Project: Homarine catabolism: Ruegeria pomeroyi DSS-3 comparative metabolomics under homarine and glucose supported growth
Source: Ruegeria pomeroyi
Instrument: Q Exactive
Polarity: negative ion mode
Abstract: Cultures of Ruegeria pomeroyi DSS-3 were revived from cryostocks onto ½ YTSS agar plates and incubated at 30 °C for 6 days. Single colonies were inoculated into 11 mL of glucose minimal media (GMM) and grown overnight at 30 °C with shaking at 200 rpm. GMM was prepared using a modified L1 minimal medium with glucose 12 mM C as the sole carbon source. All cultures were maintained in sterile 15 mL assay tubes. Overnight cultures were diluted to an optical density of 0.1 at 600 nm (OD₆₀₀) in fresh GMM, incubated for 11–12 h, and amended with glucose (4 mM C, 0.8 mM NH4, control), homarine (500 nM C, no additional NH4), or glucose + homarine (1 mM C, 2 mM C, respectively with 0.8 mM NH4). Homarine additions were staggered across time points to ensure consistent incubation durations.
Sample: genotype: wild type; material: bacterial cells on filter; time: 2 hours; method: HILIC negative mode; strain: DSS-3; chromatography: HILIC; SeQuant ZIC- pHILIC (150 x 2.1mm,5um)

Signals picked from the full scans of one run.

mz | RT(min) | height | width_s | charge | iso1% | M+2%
228.9315 | 21.19 | 4.3e4 | 7 | - | - | -
203.0933 | 21.21 | 5.8e4 | 67 | - | - | -
177.0410 | 21.21 | 5.8e4 | 42 | - | - | -
176.0820 | 21.21 | 4.6e4 | 22 | - | - | -
76.0027 | 21.22 | 1.3e5 | 4 | - | - | -
138.0298 | 21.22 | 1.3e5 | 22 | - | - | -
158.0463 | 21.22 | 8.5e4 | 8 | - | - | -
108.0384 | 21.22 | 7.3e4 | 45 | - | - | -
84.9894 | 21.22 | 6.3e4 | 37 | - | - | -
158.0350 | 21.22 | 5.4e4 | 31 | - | - | -
180.0407 | 21.22 | 5.2e4 | 19 | - | - | -
167.0566 | 21.22 | 4.3e4 | 35 | - | - | -
248.9730 | 21.22 | 4.2e4 | 17 | - | - | -
214.9331 | 21.22 | 3.9e4 | 29 | - | - | -
215.0683 | 21.22 | 3.6e4 | 11 | - | - | -
126.0185 | 21.24 | 5.1e4 | 26 | - | - | -
115.0024 | 21.24 | 3.9e4 | 23 | - | - | -
219.0883 | 21.25 | 3.6e4 | 11 | - | - | -
214.0805 | 21.27 | 1.2e5 | 25 | - | - | -
61.0036 | 21.27 | 6.6e4 | 11 | - | - | -
226.8339 | 21.27 | 5.1e4 | 51 | - | - | -
61.0260 | 21.27 | 5.0e4 | 27 | - | - | -
114.0184 | 21.28 | 1.8e5 | 30 | - | - | -
61.0145 | 21.28 | 9.1e4 | 46 | - | - | -
159.0303 | 21.28 | 4.4e4 | 23 | - | - | -
138.0297 | 21.30 | 9.0e4 | 9 | - | - | -
158.0714 | 21.30 | 5.0e4 | 16 | - | - | -
255.0999 | 21.30 | 4.1e4 | 19 | - | - | -
144.0557 | 21.32 | 1.4e5 | 32 | - | - | -
95.0601 | 21.32 | 5.4e4 | 18 | - | - | -
230.1043 | 21.32 | 4.9e4 | 20 | - | - | -
284.2676 | 21.33 | 6.7e4 | 39 | - | - | -
147.0189 | 21.33 | 3.9e4 | 19 | - | - | -
99.0075 | 21.33 | 3.5e4 | 7 | - | - | -
96.9836 | 21.35 | 5.0e4 | 20 | - | - | -
71.0125 | 21.35 | 4.9e4 | 15 | - | - | -
61.0084 | 21.35 | 4.8e4 | 6 | - | - | -
168.0770 | 21.35 | 4.6e4 | 9 | - | - | -
118.9409 | 21.36 | 3.5e4 | 23 | - | - | -
115.0501 | 21.38 | 5.3e4 | 11 | - | - | -
97.0031 | 21.38 | 4.5e4 | 19 | - | - | -
172.0620 | 21.40 | 1.2e5 | 10 | - | - | -
232.0836 | 21.40 | 4.2e4 | 7 | - | - | -
298.9134 | 21.40 | 4.2e4 | 20 | - | - | -
125.0708 | 21.40 | 4.1e4 | 14 | - | - | -
153.0661 | 21.40 | 3.7e4 | 9 | - | - | -
156.9074 | 21.41 | 1.8e5 | 38 | - | - | -
99.0551 | 21.41 | 4.3e4 | 22 | - | - | -
93.0446 | 21.44 | 4.6e4 | 12 | - | - | -
172.9695 | 21.44 | 4.1e4 | 13 | - | - | -
219.0883 | 21.44 | 3.9e4 | 8 | - | - | -
237.1242 | 21.46 | 4.1e4 | 17 | - | - | -
226.8364 | 21.46 | 3.8e4 | 12 | - | - | -
173.9565 | 21.48 | 3.8e4 | 22 | - | - | -
158.9077 | 21.49 | 7.1e4 | 34 | - | - | -
142.0400 | 21.49 | 4.1e4 | 13 | - | - | -
160.9090 | 21.52 | 8.2e4 | 25 | - | - | -
214.0806 | 21.54 | 9.9e4 | 13 | - | - | -
107.0369 | 21.56 | 5.2e4 | 9 | - | - | -
188.9386 | 21.56 | 4.9e4 | 29 | - | - | -
61.0164 | 21.57 | 7.0e4 | 10 | - | - | -
103.0388 | 21.57 | 3.7e4 | 21 | - | - | -
255.0998 | 21.57 | 3.3e4 | 14 | - | - | -
194.9053 | 21.60 | 4.0e4 | 9 | - | - | -
126.0185 | 21.62 | 4.3e4 | 14 | - | - | -
61.0057 | 21.62 | 3.7e4 | 6 | - | - | -
121.0588 | 21.63 | 3.3e4 | 12 | - | - | -
144.9744 | 21.65 | 5.0e4 | 31 | - | - | -
95.0601 | 21.67 | 4.6e4 | 7 | - | - | -
120.9711 | 21.68 | 4.6e4 | 29 | - | - | -
207.0882 | 21.68 | 3.9e4 | 8 | - | - | -
61.0181 | 21.70 | 4.3e4 | 5 | - | - | -
115.0289 | 21.71 | 4.2e4 | 12 | - | - | -
172.0507 | 21.71 | 3.7e4 | 8 | - | - | -
188.0935 | 21.71 | 3.6e4 | 7 | - | - | -
214.0809 | 21.73 | 8.1e4 | 16 | - | - | -
61.0143 | 21.73 | 7.4e4 | 42 | - | - | -
61.0268 | 21.73 | 4.4e4 | 11 | - | - | -
97.0031 | 21.73 | 4.3e4 | 10 | - | - | -
185.0461 | 21.73 | 3.3e4 | 9 | - | - | -
158.0351 | 21.75 | 5.0e4 | 11 | - | - | -
96.9836 | 21.75 | 4.7e4 | 34 | - | - | -
139.0138 | 21.75 | 4.1e4 | 6 | - | - | -
102.0185 | 21.75 | 3.8e4 | 9 | - | - | -
61.0167 | 21.76 | 1.1e5 | 8 | - | - | -
61.0047 | 21.76 | 4.3e4 | 4 | - | - | -
173.9566 | 21.76 | 4.2e4 | 14 | - | - | -
213.0883 | 21.76 | 3.8e4 | 18 | - | - | -
215.0682 | 21.76 | 3.5e4 | 25 | - | - | -
171.1381 | 21.79 | 5.7e4 | 119 | - | - | -
157.9083 | 21.79 | 5.0e4 | 39 | - | - | -
256.8905 | 21.79 | 3.6e4 | 8 | - | - | -
298.9137 | 21.82 | 3.7e4 | 10 | - | - | -
118.0078 | 21.84 | 3.5e4 | 7 | - | - | -
61.0028 | 21.86 | 8.6e4 | 12 | - | - | -
78.9577 | 21.86 | 5.4e4 | 41 | - | - | -
127.0137 | 21.86 | 4.0e4 | 13 | - | - | -
111.0551 | 21.87 | 2.7e5 | 48 | - | - | -
138.0297 | 21.87 | 1.3e5 | 17 | - | - | -
168.0770 | 21.87 | 4.7e4 | 46 | - | - | -
123.0300 | 21.87 | 4.1e4 | 9 | - | - | -
255.1000 | 21.87 | 3.9e4 | 16 | - | - | -
152.0819 | 21.89 | 3.7e4 | 15 | - | - | -
123.8991 | 21.89 | 3.6e4 | 19 | - | - | -
199.0732 | 21.90 | 4.6e4 | 13 | - | - | -
125.0709 | 21.92 | 3.7e4 | 22 | - | - | -
163.0697 | 21.92 | 3.4e4 | 10 | - | - | -
180.0770 | 21.94 | 9.9e4 | 5 | - | - | -
122.0712 | 21.94 | 5.1e4 | 11 | - | - | -
71.0125 | 21.94 | 5.1e4 | 16 | - | - | -
214.9331 | 21.94 | 4.8e4 | 57 | - | - | -
213.0878 | 21.94 | 4.4e4 | 9 | - | - | -
172.0506 | 21.94 | 4.3e4 | 14 | - | - | -
244.0836 | 21.94 | 4.3e4 | 11 | - | - | -
242.1043 | 21.94 | 4.2e4 | 20 | - | - | -
117.0446 | 21.94 | 4.1e4 | 16 | - | - | -
178.0726 | 21.94 | 4.1e4 | 10 | - | - | -
241.0840 | 21.94 | 3.9e4 | 17 | - | - | -
320.8956 | 21.94 | 3.5e4 | 10 | - | - | -
262.9068 | 21.94 | 3.3e4 | 10 | - | - | -
61.0087 | 21.95 | 6.1e4 | 8 | - | - | -
165.0407 | 21.95 | 5.9e4 | 15 | - | - | -
196.0622 | 21.95 | 5.6e4 | 8 | - | - | -
199.0619 | 21.95 | 5.6e4 | 23 | - | - | -
164.0650 | 21.95 | 3.7e4 | 16 | - | - | -
211.0733 | 21.95 | 3.6e4 | 6 | - | - | -
199.1698 | 21.97 | 4.5e4 | 45 | - | - | -
156.0557 | 21.98 | 5.4e4 | 16 | - | - | -
243.0998 | 21.98 | 5.0e4 | 26 | - | - | -
153.0659 | 21.98 | 4.0e4 | 4 | - | - | -
250.9475 | 21.98 | 3.8e4 | 27 | - | - | -
94.0034 | 22.00 | 9.2e4 | 17 | - | - | -
138.0662 | 22.01 | 2.4e5 | 77 | - | - | -
147.0553 | 22.01 | 5.4e4 | 38 | - | - | -
156.0405 | 22.01 | 5.3e4 | 29 | - | - | -
123.0382 | 22.01 | 4.5e4 | 12 | - | - | -
219.0882 | 22.01 | 4.4e4 | 18 | - | - | -
118.9409 | 22.01 | 4.4e4 | 14 | - | - | -
157.0112 | 22.01 | 4.3e4 | 57 | - | - | -
94.9918 | 22.03 | 3.0e5 | 106 | - | - | -
180.9573 | 22.03 | 1.7e5 | 102 | - | - | -
182.0563 | 22.03 | 4.2e4 | 21 | - | - | -
192.0771 | 22.03 | 3.6e4 | 14 | - | - | -
235.1209 | 22.03 | 3.4e4 | 8 | - | - | -
189.0411 | 22.05 | 3.9e4 | 10 | - | - | -
238.9483 | 22.05 | 3.5e4 | 13 | - | - | -
169.0510 | 22.06 | 5.5e4 | 13 | - | - | -
167.0565 | 22.06 | 5.3e4 | 20 | - | - | -
118.0078 | 22.06 | 4.3e4 | 19 | - | - | -
229.0839 | 22.06 | 4.2e4 | 11 | - | - | -
112.0504 | 22.06 | 3.6e4 | 23 | - | - | -
215.0933 | 22.06 | 3.3e4 | 14 | - | - | -
98.0235 | 22.08 | 2.8e5 | 18 | - | - | -
226.8352 | 22.11 | 4.5e4 | 6 | - | - | -
228.9315 | 22.13 | 3.8e4 | 20 | - | - | -
61.0266 | 22.14 | 4.9e4 | 9 | - | - | -
61.0090 | 22.14 | 4.2e4 | 24 | - | - | -
284.2677 | 22.16 | 4.1e4 | 17 | - | - | -
82.9596 | 22.16 | 3.9e4 | 12 | - | - | -
158.0714 | 22.17 | 5.2e4 | 26 | - | - | -
135.0383 | 22.17 | 4.0e4 | 9 | - | - | -
228.0695 | 22.19 | 4.4e4 | 19 | - | - | -
262.9073 | 22.19 | 3.9e4 | 27 | - | - | -
129.0546 | 22.20 | 6.6e4 | 22 | - | - | -
71.0125 | 22.20 | 5.3e4 | 14 | - | - | -
173.9566 | 22.20 | 4.7e4 | 57 | - | - | -
98.9478 | 22.22 | 1.4e5 | 5 | - | - | -
246.9297 | 22.22 | 7.3e4 | 12 | - | - | -
61.0043 | 22.22 | 4.3e4 | 8 | - | - | -
190.0616 | 22.24 | 5.6e4 | 26 | - | - | -
244.0837 | 22.24 | 4.9e4 | 6 | - | - | -
207.0883 | 22.24 | 4.9e4 | 18 | - | - | -
229.0840 | 22.24 | 3.9e4 | 10 | - | - | -
211.0731 | 22.24 | 3.6e4 | 12 | - | - | -
406.9026 | 22.25 | 3.3e4 | 10 | - | - | -
61.0167 | 22.27 | 1.4e5 | 9 | - | - | -
93.0445 | 22.27 | 4.9e4 | 19 | - | - | -
124.0392 | 22.27 | 3.6e4 | 10 | - | - | -
149.0458 | 22.28 | 2.5e5 | 73 | - | - | -
154.9464 | 22.28 | 1.1e5 | 78 | - | - | -
235.1210 | 22.28 | 3.3e4 | 10 | - | - | -
79.0289 | 22.32 | 5.4e4 | 14 | - | - | -
123.0300 | 22.32 | 4.8e4 | 34 | - | - | -
258.9210 | 22.32 | 4.7e4 | 38 | - | - | -
180.0407 | 22.32 | 4.7e4 | 32 | - | - | -
167.0453 | 22.32 | 3.6e4 | 7 | - | - | -
346.8767 | 22.35 | 3.7e4 | 12 | - | - | -
114.0184 | 22.36 | 1.6e5 | 16 | - | - | -
85.0031 | 22.36 | 5.2e4 | 16 | - | - | -
143.0353 | 22.36 | 4.3e4 | 19 | - | - | -
164.0569 | 22.36 | 4.0e4 | 11 | - | - | -
148.0618 | 22.36 | 3.7e4 | 14 | - | - | -
126.0185 | 22.39 | 5.2e4 | 46 | - | - | -
228.0695 | 22.39 | 4.7e4 | 5 | - | - | -
113.0232 | 22.39 | 4.6e4 | 10 | - | - | -
213.0882 | 22.39 | 3.6e4 | 9 | - | - | -
127.0138 | 22.39 | 3.5e4 | 9 | - | - | -
61.0270 | 22.41 | 5.4e4 | 9 | - | - | -
220.0835 | 22.41 | 4.7e4 | 53 | - | - | -
123.9005 | 22.41 | 3.5e4 | 13 | - | - | -
